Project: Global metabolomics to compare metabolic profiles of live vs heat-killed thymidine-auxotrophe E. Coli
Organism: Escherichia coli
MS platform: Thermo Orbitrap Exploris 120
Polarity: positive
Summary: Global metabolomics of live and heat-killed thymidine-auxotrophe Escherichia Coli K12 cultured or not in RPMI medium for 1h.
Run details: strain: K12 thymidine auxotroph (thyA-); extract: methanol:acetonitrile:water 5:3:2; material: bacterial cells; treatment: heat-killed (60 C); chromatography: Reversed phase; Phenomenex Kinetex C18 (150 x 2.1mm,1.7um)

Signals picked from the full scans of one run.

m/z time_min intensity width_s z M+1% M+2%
380.056 1.79 1.9e5 3 - - -
76.779 1.79 1.9e5 2 - - -
203.070 1.79 1.8e5 3 - - -
189.545 1.79 1.8e5 2 - - -
119.086 1.79 1.6e5 5 - - -
110.522 1.79 7.8e5 5 - - -
385.220 1.79 6.9e5 2 - - -
481.116 1.79 3.6e5 2 - - -
195.993 1.79 3.2e5 15 - - -
199.548 1.79 3.1e5 2 - - -
69.033 1.79 3.0e5 2 - - -
203.085 1.79 1.9e5 7 - - -
99.012 1.79 1.6e5 8 - - -
369.086 1.79 1.5e5 3 - - -
385.058 1.79 8.5e5 3 - - -
902.463 1.79 2.6e5 3 - - -
842.367 1.79 2.4e5 2 - - -
255.232 1.79 1.7e5 2 - - -
171.149 1.79 1.6e5 19 - - -
211.558 1.80 2.5e5 1 - - -
200.972 1.80 1.7e5 11 - - -
111.039 1.80 2.8e5 7 - - -
119.049 1.80 2.5e5 2 - - -
169.122 1.80 2.0e5 2 - - -
149.081 1.81 5.1e5 2 - - -
262.037 1.81 3.8e5 2 - - -
131.070 1.81 2.3e5 2 - - -
118.086 1.81 2.3e5 8 - - -
185.154 1.81 1.7e5 2 - - -
167.999 1.81 1.5e5 8 - - -
170.096 1.81 1.3e5 7 - - -
112.519 1.81 1.2e5 2 - - -
375.029 1.81 3.6e5 4 - - -
90.008 1.81 2.7e5 2 - - -
100.076 1.81 2.1e5 7 - - -
202.159 1.81 1.3e5 2 - - -
441.246 1.82 5.6e5 1 1 29 -
257.168 1.82 1.5e5 2 - - -
377.027 1.82 1.4e5 2 - - -
115.964 1.82 2.6e5 9 - - -
69.045 1.82 2.6e5 8 - - -
74.096 1.82 2.4e5 5 - - -
155.993 1.82 9.9e4 2 - - -
131.974 1.83 4.2e5 8 - - -
223.180 1.83 2.0e5 4 - - -
99.531 1.83 1.8e5 2 - - -
235.087 1.83 8.9e4 1 - - -
94.546 1.83 6.4e4 4 - - -
94.045 1.83 4.5e5 8 - - -
273.167 1.83 2.3e5 2 - - -
125.986 1.83 1.2e5 5 - - -
145.101 1.83 7.6e4 1 - - -
171.993 1.83 7.5e4 4 - - -
197.037 1.83 5.2e4 7 - - -
153.091 1.83 4.6e4 4 - - -
115.075 1.84 9.0e5 1 1 5 -
141.959 1.84 8.4e5 11 - - -
99.014 1.84 5.9e5 6 - - -
97.515 1.84 5.3e5 16 - - -
298.134 1.84 4.0e5 2 1 20 -
277.105 1.84 1.7e5 1 - - -
251.185 1.84 1.7e5 2 - - -
307.090 1.84 1.6e5 2 - - -
181.996 1.84 1.4e5 9 - - -
200.996 1.84 1.2e5 5 - - -
137.133 1.84 1.0e5 3 - - -
89.008 1.84 9.9e4 13 - - -
237.113 1.84 6.9e4 2 - - -
321.069 1.84 5.2e4 8 - - -
140.951 1.84 5.1e4 6 - - -
201.185 1.84 5.1e4 1 - - -
110.519 1.84 2.3e5 11 - - -
77.999 1.84 2.3e5 17 - - -
255.123 1.84 1.2e5 1 - - -
165.983 1.84 1.0e5 10 - - -
100.014 1.84 6.8e4 9 - - -
143.959 1.84 4.8e4 6 - - -
209.201 1.84 4.6e4 3 - - -
118.528 1.84 3.5e5 15 - - -
88.509 1.84 3.3e5 8 - - -
90.009 1.84 3.0e5 6 - - -
119.536 1.84 2.0e5 8 - - -
122.547 1.84 1.9e5 8 - - -
405.285 1.84 6.7e4 2 - - -
120.026 1.84 6.6e4 9 - - -
207.186 1.84 6.3e4 5 - - -
131.930 1.84 5.9e4 7 - - -
107.020 1.84 5.4e4 4 - - -
202.126 1.84 5.4e4 3 - - -
172.006 1.84 4.3e4 4 - - -
115.076 1.85 7.6e5 2 1 6 -
403.233 1.85 5.7e5 12 - - -
343.211 1.85 1.2e5 10 - - -
401.253 1.85 1.2e5 3 - - -
329.158 1.85 1.1e5 4 - - -
68.994 1.85 2.0e5 11 - - -
217.180 1.85 1.7e5 4 - - -
95.044 1.85 8.9e4 5 - - -
183.988 1.86 1.2e5 8 - - -
184.485 1.86 1.2e5 11 - - -
